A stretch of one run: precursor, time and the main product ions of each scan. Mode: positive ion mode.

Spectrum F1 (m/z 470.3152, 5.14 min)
>40% at m/z 284.269.
10-40% at m/z 282.289 285.272 409.315.
<10% at m/z 86.097 101.071 119.080 126.056 169.135 182.159 185.165 191.164 195.076 196.156 197.127 200.103 201.087 205.162 211.145 212.104 213.161 230.112 239.138 241.081 248.207 267.245 283.291 291.242 308.268 325.297 326.285 343.304 391.306 392.304 410.318 427.331.

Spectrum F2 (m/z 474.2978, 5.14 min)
>40% at m/z 284.269.
10-40% at m/z 285.272 474.297.
<10% at m/z 120.079 185.165 197.127 205.159 211.144 256.235 282.287 286.274 326.283 358.753 359.256 372.260 372.755 381.759 394.273 409.317 410.316 416.776 429.768 430.270 438.779 439.279 460.247 465.291 465.790.

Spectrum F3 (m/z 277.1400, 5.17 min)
>40% at m/z 167.060 185.070.
10-40% at m/z 72.890 84.081 110.068 113.963 123.065 126.054 129.105 130.046 130.083 131.086 136.076 143.033 149.024 156.074 160.119 168.062 174.123 177.141 181.104 186.075 191.085 195.054 196.787 201.046 202.046 212.080 213.063 214.068 221.075 224.083 233.137 235.020 244.079 272.172.

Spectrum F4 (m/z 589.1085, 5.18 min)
>40% at m/z 589.108.
10-40% at m/z 157.100 188.103 229.153 498.356.
<10% at m/z 109.040 110.072 138.094 141.064 143.076 178.973 201.137 201.779 224.157 256.232 285.273 311.116 325.217 328.001 343.135 360.187 374.170 381.274 402.135 414.065 449.686 456.274 471.513 491.304 491.790 498.052 532.816 544.613 558.014 559.013 586.035.

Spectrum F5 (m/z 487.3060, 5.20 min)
>40% at m/z 284.268 409.314.
10-40% at m/z 120.081 200.102 201.086 205.164 219.150 282.290 285.271 325.292 391.304.
<10% at m/z 98.060 110.058 155.083 155.116 176.109 182.161 186.091 191.160 197.131 218.111 221.125 225.123 230.111 231.117 241.082 241.199 247.143 286.270 291.249 308.270 326.294 408.333 410.320 427.329 480.387.

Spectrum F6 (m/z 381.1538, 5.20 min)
>40% at m/z 105.034.
10-40% at m/z 146.035 231.122 381.155.
<10% at m/z 77.041 86.098 91.049 95.085 103.059 130.062 136.078 142.107 153.081 156.074 159.083 163.064 169.072 175.125 180.065 186.103 188.105 190.086 194.072 206.965 207.115 209.167 216.102 234.030 250.075 256.227 269.129 275.062 280.152 295.188 323.216 328.202.

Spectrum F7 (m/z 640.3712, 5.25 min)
>40% at m/z 136.076 162.092 256.238 470.367 498.364.
10-40% at m/z 160.095 163.094 171.147 180.100 183.153 233.149 237.126 239.210 257.238 265.118 276.141 279.174 307.161 325.173 355.270 355.305 361.196 364.259 375.212 381.286 382.282 399.296 471.371 476.259 499.361 515.863 575.322 609.863 618.374 618.879 633.432.

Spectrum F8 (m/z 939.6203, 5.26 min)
>40% at m/z 939.620.
10-40% at m/z 284.270.
<10% at m/z 81.030 129.102 186.126 204.100 211.135 227.176 239.137 244.123 271.106 285.269 330.186 392.295 401.199 410.306 418.226 493.249 496.387 497.386 498.405 499.225 505.379 518.363 519.371 532.311 567.317 600.440 614.317 656.358 657.361 826.743 921.613 922.621 923.609 924.589.

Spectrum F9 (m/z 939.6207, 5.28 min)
>40% at m/z 939.622.
10-40% at m/z 284.268.
<10% at m/z 158.092 166.091 229.152 285.272 301.250 336.829 375.233 393.291 397.699 440.260 459.177 476.798 487.361 489.394 496.384 497.388 518.360 528.275 532.298 545.825 577.728 581.258 598.210 620.213 648.184 656.350 711.251 784.717 826.120 889.870 921.598 922.615 937.533 937.701.

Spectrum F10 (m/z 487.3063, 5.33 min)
>40% at m/z 284.269.
10-40% at m/z 120.080 182.157 211.142 282.289 285.272 308.268 391.305 409.315 410.320.
<10% at m/z 86.097 152.105 153.111 158.095 169.131 170.043 176.108 183.150 186.087 191.163 196.158 198.090 204.097 205.163 233.164 239.137 249.124 261.156 267.244 325.296 326.281 343.304 383.333 392.311 411.312 427.328.

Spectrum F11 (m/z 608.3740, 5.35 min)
>40% at m/z 171.147 180.101 256.238 381.284 399.295 470.367 498.362 569.438 575.326 586.378 605.139 606.139.
10-40% at m/z 138.089 162.092 173.127 187.145 191.146 198.112 233.151 239.213 257.239 279.172 343.192 349.744 355.267 355.306 361.196 382.271 471.372 497.376 499.368 570.442 576.332 586.880 597.435 598.432.

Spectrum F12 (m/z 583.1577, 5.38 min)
>40% at m/z 423.039 425.051 440.066 442.080.
10-40% at m/z 295.011 321.976 339.004 399.038 424.042 441.068 443.082 468.061 470.075 555.164 583.160.
<10% at m/z 86.096 120.081 251.970 277.987 295.959 320.991 397.023 397.059 400.037 426.054 427.053 444.078 445.077 450.046 452.064 469.066 471.077 472.074 480.058 556.167 558.014.

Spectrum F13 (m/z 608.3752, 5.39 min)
>40% at m/z 605.134 606.139.
10-40% at m/z 256.238 381.281 498.360.
<10% at m/z 138.091 162.091 164.107 171.152 173.127 180.096 197.130 199.146 219.134 226.108 233.149 239.212 257.242 285.244 293.261 300.186 307.164 337.287 364.261 377.193 382.288 399.295 470.368 471.367 486.078 515.077 569.434 570.444 586.384 586.880 597.432.

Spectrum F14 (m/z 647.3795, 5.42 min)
>40% at m/z 136.075 162.091 256.238 339.189 381.286 399.294 470.366 498.366.
10-40% at m/z 86.097 137.079 180.101 185.163 187.144 198.113 212.131 233.150 235.144 237.121 239.211 240.122 254.258 257.247 276.144 297.263 311.202 355.268 364.260 382.273 426.346 471.368 499.367 589.345 625.383 625.887 626.390 633.432.

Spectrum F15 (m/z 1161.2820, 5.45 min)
>40% at m/z 440.066 468.061 581.144.
10-40% at m/z 423.039 441.068 442.061 469.063 470.058 582.148 583.141.
<10% at m/z 424.042 443.062 450.050 471.060 478.043 553.150 584.144 1156.614.

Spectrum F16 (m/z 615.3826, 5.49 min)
>40% at m/z 162.091 180.101 256.236 355.268 381.284 470.370 498.365.
10-40% at m/z 86.096 171.149 185.164 187.145 201.125 229.158 233.151 254.257 257.238 325.172 339.190 364.263 377.190 382.270 399.294 463.334 471.373 484.380 497.377 499.364 569.433 575.328 583.452 589.336 593.387 593.888 597.426 598.428 611.443.

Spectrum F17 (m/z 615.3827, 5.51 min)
>40% at m/z 162.090 180.101 187.143 256.237 355.270 381.285 399.295 470.367 498.362 569.438 589.340 597.430.
10-40% at m/z 86.096 164.105 171.149 173.128 185.164 201.122 233.149 240.121 254.255 257.241 297.260 339.190 357.208 364.260 371.296 382.272 463.320 471.369 490.273 499.368 570.439 593.391 593.889 594.382.

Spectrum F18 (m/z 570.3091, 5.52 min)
>40% at m/z 120.081 129.103 136.076 170.187.
10-40% at m/z 119.048 130.061 137.083 153.100 159.091 167.057 171.195 175.087 198.220 201.101 207.116 213.066 216.132 217.122 219.115 228.112 240.136 244.164 256.160 257.169 263.100 265.117 266.125 275.176 280.144 282.206 283.142 286.183 293.109 330.122 428.227 511.218.

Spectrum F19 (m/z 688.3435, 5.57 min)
>40% at m/z 183.149 211.144 335.149 363.144.
10-40% at m/z 116.071 229.153 250.059 268.072 326.207 336.153 364.147 460.195.
<10% at m/z 184.152 212.146 230.157 269.074 327.208 337.154 365.146 461.199 561.789 573.284 581.287 582.279.

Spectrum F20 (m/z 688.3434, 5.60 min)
>40% at m/z 183.149 211.144 335.149 363.144.
10-40% at m/z 116.070 212.148 229.153 268.071 326.206 336.153 364.149 460.198.
<10% at m/z 117.072 120.081 130.067 159.094 170.060 184.155 250.058 251.068 263.136 269.072 279.083 327.213 335.248 337.156 363.198 365.150 368.269 461.194 572.784 573.278 581.290 581.787 582.288 590.278.

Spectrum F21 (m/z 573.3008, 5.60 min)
>40% at m/z 120.080 130.065 136.076 159.091 170.190 573.304.
10-40% at m/z 129.102 132.082 137.076 158.096 160.094 170.058 171.195 258.122 282.208 405.188 559.307 559.796 564.295 564.791.
<10% at m/z 84.083 121.102 185.107 191.117 219.112 230.128 265.119 266.124 281.218 283.143 293.117 341.239 478.270 550.797 562.259 565.277.

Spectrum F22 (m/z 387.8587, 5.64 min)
>40% at m/z 130.065.
10-40% at m/z 107.048 120.081 129.102 131.050 131.067 136.074 159.090 170.060 198.159 233.058 242.040 290.110 327.126 345.138 353.653 354.130.
<10% at m/z 103.053 121.084 150.121 156.080 170.192 186.023 203.029 234.079 236.075 251.063 266.089 266.149 268.096 282.201 292.123 321.076 325.179 373.217 387.860.

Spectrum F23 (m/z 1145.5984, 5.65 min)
>40% at m/z 1145.597.
10-40% at m/z 1123.620 1124.605 1131.539.
<10% at m/z 167.096 171.095 293.098 299.255 314.168 386.224 455.356 556.375 581.778 582.796 589.186 595.408 616.298 618.294 721.278 723.634 735.403 755.854 780.985 799.311 826.896 865.800 1006.393 1046.782 1125.639 1126.623 1127.586 1133.213 1133.549 1135.550 1142.627 1143.632.

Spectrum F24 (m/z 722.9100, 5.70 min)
>40% at m/z 101.072 158.091 183.146 198.152 229.119 243.134 298.208 343.192 374.163 442.259 618.296 630.382.
10-40% at m/z 129.100 159.096 171.150 172.144 188.106 189.122 201.122 211.145 230.118 288.189 302.208 328.187 329.181 337.211 355.231 424.254 513.311 541.351 571.299 574.306 588.295 596.281 620.337 631.382.

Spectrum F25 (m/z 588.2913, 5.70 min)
>40% at m/z 120.079 130.064 136.076 579.286 588.292.
10-40% at m/z 84.048 84.084 86.101 102.056 129.102 137.076 151.088 159.091 170.188 174.051 184.204 185.211 202.049 247.148 262.123 265.120 283.140 290.116 319.141 337.245 385.689 434.754 435.242 532.747 532.779 556.286 558.023 573.289 574.801 579.787 580.288.

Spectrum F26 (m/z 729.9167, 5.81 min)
>40% at m/z 101.070 170.151 203.139 211.142 214.159 298.216 326.201 374.158 402.151 644.397 645.405 721.403 729.916.
10-40% at m/z 86.099 183.148 188.108 213.158 229.117 280.204 299.209 313.128 337.218 342.199 343.193 403.155 409.177 442.262 444.275 456.271 457.742 518.238 555.334 581.368 611.347 619.306 620.842.

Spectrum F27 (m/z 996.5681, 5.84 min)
>40% at m/z 996.569.
<10% at m/z 154.086 213.095 219.073 252.088 280.146 294.144 298.129 374.270 401.199 423.224 428.244 454.266 475.211 496.776 505.298 507.262 524.414 558.214 573.572 588.296 588.810 592.764 600.752 601.234 612.731 633.160 671.429 672.346 675.732 732.845 797.430 808.068 827.663 839.416 852.517.

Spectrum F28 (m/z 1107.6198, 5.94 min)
>40% at m/z 1107.620.
<10% at m/z 84.081 120.080 129.103 136.075 230.135 258.126 299.225 356.111 374.209 386.208 387.200 405.191 411.333 412.194 424.174 427.327 428.324 495.214 524.268 552.245 595.397 697.288 722.412 750.650 793.440 809.395 951.563 961.571 962.521 978.556 979.523 980.522 1089.602 1090.567 1090.620.

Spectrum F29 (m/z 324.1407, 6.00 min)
>40% at m/z 167.060 185.070 280.143.
10-40% at m/z 195.055 212.081 213.065 281.146.
<10% at m/z 140.049 168.063 169.074 186.073 194.071 196.056 203.090 214.071 224.084 262.133.

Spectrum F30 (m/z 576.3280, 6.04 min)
>40% at m/z 120.081 129.102 136.076 159.092 198.222.
10-40% at m/z 121.084 130.065 132.081 137.080 191.117 199.225 216.133 258.123 265.118 283.144 293.112 310.239.
<10% at m/z 84.081 119.049 129.067 130.107 147.046 219.112 230.129 231.147 284.144 297.169 309.254 311.138 311.245 351.260 369.277 405.189 420.316 473.247 533.289.

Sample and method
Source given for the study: environmental samples
MS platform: maXis
Preparation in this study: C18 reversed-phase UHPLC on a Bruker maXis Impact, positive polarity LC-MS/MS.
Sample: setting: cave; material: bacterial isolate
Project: Cave Bacteria Metabolic Profiling
Accession: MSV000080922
